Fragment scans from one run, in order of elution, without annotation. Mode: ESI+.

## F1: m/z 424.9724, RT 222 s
mz_values = [423.2208, 418.2384, 265.1538, 323.8508, 417.9073, 236.1310, 199.1280, 233.0646, 280.1513, 210.1252, 133.0853, 128.9284, 303.1383, 221.1207, 259.1235, 188.1009, 177.1113, 227.1598]
intensity_values = [100, 66, 48, 45, 40, 39, 38, 37, 37, 36, 35, 33, 33, 32, 32, 31, 30, 30]

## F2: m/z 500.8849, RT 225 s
mz_values = [441.1505, 442.1538, 460.2198, 307.8058, 280.1744, 415.0839, 294.9340, 249.0488, 318.9200, 267.0117, 239.9380, 308.2494, 385.1849, 379.1083, 499.2676, 125.0599, 209.1511, 419.0179]
intensity_values = [100, 15, 12, 10, 9, 9, 8, 8, 8, 8, 7, 7, 7, 7, 7, 7, 7, 7]

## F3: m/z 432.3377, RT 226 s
mz_values = [199.1265, 221.1405, 133.0892, 228.2891, 279.1297, 293.1939, 424.2571, 181.0527, 418.1064, 265.1650, 216.9943, 219.1124, 349.2306, 232.1450, 405.1541, 423.9457, 430.1845, 197.0537]
intensity_values = [100, 81, 77, 55, 54, 49, 49, 48, 46, 45, 43, 43, 43, 41, 41, 41, 41, 40]

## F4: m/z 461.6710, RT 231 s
mz_values = [199.1308, 133.0919, 178.1134, 280.1741, 309.1862, 358.2539, 221.1351, 460.1680, 177.1069, 433.3925, 441.1996, 443.2251, 403.2206, 421.2160, 243.1544, 372.1422, 190.0625, 444.2186]
intensity_values = [100, 46, 36, 33, 32, 31, 31, 29, 28, 28, 26, 25, 24, 24, 23, 23, 22, 22]

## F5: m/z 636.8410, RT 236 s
mz_values = [265.0835, 335.1351, 285.1193, 154.0745, 229.0953, 447.5261, 635.2043, 130.9131, 323.9363, 521.2759, 547.1846, 547.9296, 227.8650, 161.0536, 506.9854, 169.0685, 323.2597, 336.9190]
intensity_values = [100, 96, 91, 84, 82, 78, 78, 75, 73, 73, 73, 73, 71, 69, 67, 64, 64, 64]

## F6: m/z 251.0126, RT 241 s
mz_values = [189.0973, 163.0804, 198.0716, 223.0958, 233.0826, 117.9360, 165.0508, 137.9710, 249.1493, 179.0178, 222.0388, 194.7819]
intensity_values = [100, 80, 80, 73, 71, 70, 68, 66, 62, 55, 50, 9]

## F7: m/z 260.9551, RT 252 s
mz_values = [201.7801, 242.1376, 177.1639, 172.1408, 241.0766, 259.0782]
intensity_values = [100, 100, 94, 87, 79, 77]

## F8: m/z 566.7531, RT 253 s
mz_values = [265.1640, 243.1482, 177.1134, 221.1397, 133.0893, 411.9108, 244.1516, 294.8517, 493.7728, 554.8267, 376.7125, 309.8585, 556.3560, 520.6578, 190.1234, 285.8522, 564.0950, 193.1174]
intensity_values = [100, 53, 51, 41, 32, 28, 26, 25, 25, 25, 24, 23, 23, 23, 23, 23, 23, 22]

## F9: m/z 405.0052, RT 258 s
mz_values = [387.2363, 369.2241, 388.2339, 245.1455, 294.1038, 328.9700, 164.1136, 237.8093, 365.2068, 389.2493, 111.0837, 118.0742, 123.1002, 251.1256, 211.1327, 207.1267, 206.9120, 154.9030]
intensity_values = [100, 60, 58, 41, 33, 29, 28, 28, 28, 28, 27, 26, 26, 26, 25, 24, 23, 22]

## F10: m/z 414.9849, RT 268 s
mz_values = [155.1088, 125.0665, 334.1995, 181.0551, 191.1177, 218.0917, 399.2068, 201.0261, 398.2253, 297.2522, 347.1542, 121.1058, 195.0388, 312.1820, 387.1675, 266.1116, 397.2327, 381.1840]
intensity_values = [100, 87, 84, 82, 81, 76, 75, 73, 72, 70, 70, 69, 69, 69, 67, 66, 66, 64]

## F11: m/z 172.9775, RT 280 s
mz_values = [110.0688, 141.0406, 153.9633, 83.0770, 119.0862, 160.0926, 90.0144, 132.0630, 120.0829]
intensity_values = [100, 100, 90, 76, 74, 71, 39, 37, 29]

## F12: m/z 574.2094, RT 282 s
mz_values = [188.1032, 265.1622, 574.2170, 172.8150, 566.5084, 451.3059, 404.7206, 315.1989, 415.0428, 277.1642, 342.6892, 212.1344, 338.2131, 553.7021, 324.1833, 296.1756, 352.4168, 353.4112]
intensity_values = [100, 77, 75, 70, 67, 64, 62, 59, 59, 57, 57, 56, 56, 55, 55, 54, 54, 53]

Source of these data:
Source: Homo sapiens
Acquired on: maXis
Preparation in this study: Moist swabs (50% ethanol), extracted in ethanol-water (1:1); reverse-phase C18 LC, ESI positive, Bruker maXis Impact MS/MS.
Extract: ethanol-water (1:1)
Method: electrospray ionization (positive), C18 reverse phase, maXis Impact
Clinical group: healthy
Material: skin swab
Study: 3D molecular analysis of skin surface -man -Woman. MS/MS Data
MassIVE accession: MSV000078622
